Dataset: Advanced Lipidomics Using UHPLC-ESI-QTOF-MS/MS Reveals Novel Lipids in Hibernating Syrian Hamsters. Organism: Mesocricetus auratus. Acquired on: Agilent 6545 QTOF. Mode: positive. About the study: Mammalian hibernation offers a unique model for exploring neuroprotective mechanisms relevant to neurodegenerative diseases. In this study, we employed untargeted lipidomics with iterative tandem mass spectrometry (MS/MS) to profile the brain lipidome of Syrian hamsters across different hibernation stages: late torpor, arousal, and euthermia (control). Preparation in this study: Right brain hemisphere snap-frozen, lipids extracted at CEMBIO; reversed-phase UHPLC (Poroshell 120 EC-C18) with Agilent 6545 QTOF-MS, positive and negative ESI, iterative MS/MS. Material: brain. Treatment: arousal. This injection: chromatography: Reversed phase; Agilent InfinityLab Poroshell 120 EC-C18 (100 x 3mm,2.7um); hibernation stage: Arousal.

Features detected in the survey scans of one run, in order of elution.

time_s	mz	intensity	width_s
689	662.606	1.5e3	4
689	1572.188	1.3e3	5
689	409.372	1.0e3	36
690	1550.208	5.8e3	6
690	701.582	5.1e3	5
690	1634.249	3.6e3	6
690	792.554	3.5e3	4
690	681.485	2.8e3	6
690	643.530	2.7e3	6
690	625.519	1.7e3	4
690	920.687	1.5e3	4
690	899.699	1.5e3	9
690	732.596	1.2e3	4
691	956.557	1.8e3	9
691	850.592	1.4e3	8
691	339.290	1.2e3	4
692	854.638	6.3e3	6
692	720.554	5.9e3	6
692	1592.239	4.0e3	5
692	766.575	3.9e3	6
692	952.611	2.6e3	5
692	862.700	2.3e3	10
692	974.603	2.2e3	9
692	990.597	1.7e3	10
692	742.536	1.5e3	5
692	1542.185	1.4e3	6
692	843.710	1.2e3	5
692	922.555	1.1e3	4
692	917.596	1.1e3	7
692	854.707	1.1e3	4
692	888.645	1.0e3	4
693	868.558	5.7e3	9
693	614.548	5.6e3	7
693	610.541	4.9e3	5
693	1204.402	4.3e3	5
693	1629.161	2.1e3	4
693	628.356	1.9e3	11
693	800.108	1.8e3	5
693	908.589	1.6e3	7
693	905.694	1.3e3	6
693	825.576	1.3e3	10
693	831.595	1.1e3	9
694	840.569	6.4e3	15
694	918.602	3.8e3	10
694	1602.238	3.4e3	4
694	615.491	2.7e3	22
694	998.546	1.4e3	8
694	904.574	1.4e3	7
694	946.574	1.2e3	8
694	871.561	1.1e3	10
694	479.405	1.0e3	43
694	957.565	1.0e3	7
695	1585.233	6.1e3	3
695	852.588	4.9e3	9
695	824.108	3.5e3	5
695	921.592	1.5e3	5
695	911.554	1.1e3	12
696	758.221	6.5e3	5
696	833.652	6.0e3	7
696	452.394	4.8e3	422
696	800.249	4.4e3	5
696	676.635	4.0e3	6
696	801.246	3.7e3	5
696	612.592	3.6e3	5
696	878.632	2.6e3	5
696	862.554	2.1e3	18
696	1534.175	2.0e3	4
696	196.181	1.1e3	23
697	799.247	5.2e3	5
697	555.535	4.1e3	5
697	1610.247	2.7e3	4
697	605.550	1.3e3	4
697	399.355	1.2e3	46
697	600.520	1.2e3	14
697	684.572	8.9e2	9
698	444.379	4.9e3	18
698	936.618	4.2e3	4
698	636.558	3.7e3	11
698	738.540	2.8e3	7
698	598.577	2.8e3	7
698	904.647	1.9e3	9
698	641.545	1.8e3	31
698	838.711	1.7e3	6
698	572.452	1.7e3	94
698	497.425	1.6e3	417
698	760.526	1.4e3	5
698	757.587	1.1e3	11
698	732.549	1.0e3	23
698	313.273	1.0e3	4
699	443.305	5.5e3	12
699	824.605	4.6e3	7
699	912.716	4.3e3	4
699	896.685	3.9e3	5
699	798.539	2.8e3	16
699	590.548	2.5e3	5
699	728.587	1.9e3	10
699	729.597	1.4e3	11
699	541.451	1.4e3	128
699	350.326	1.3e3	63
699	401.348	1.1e3	9
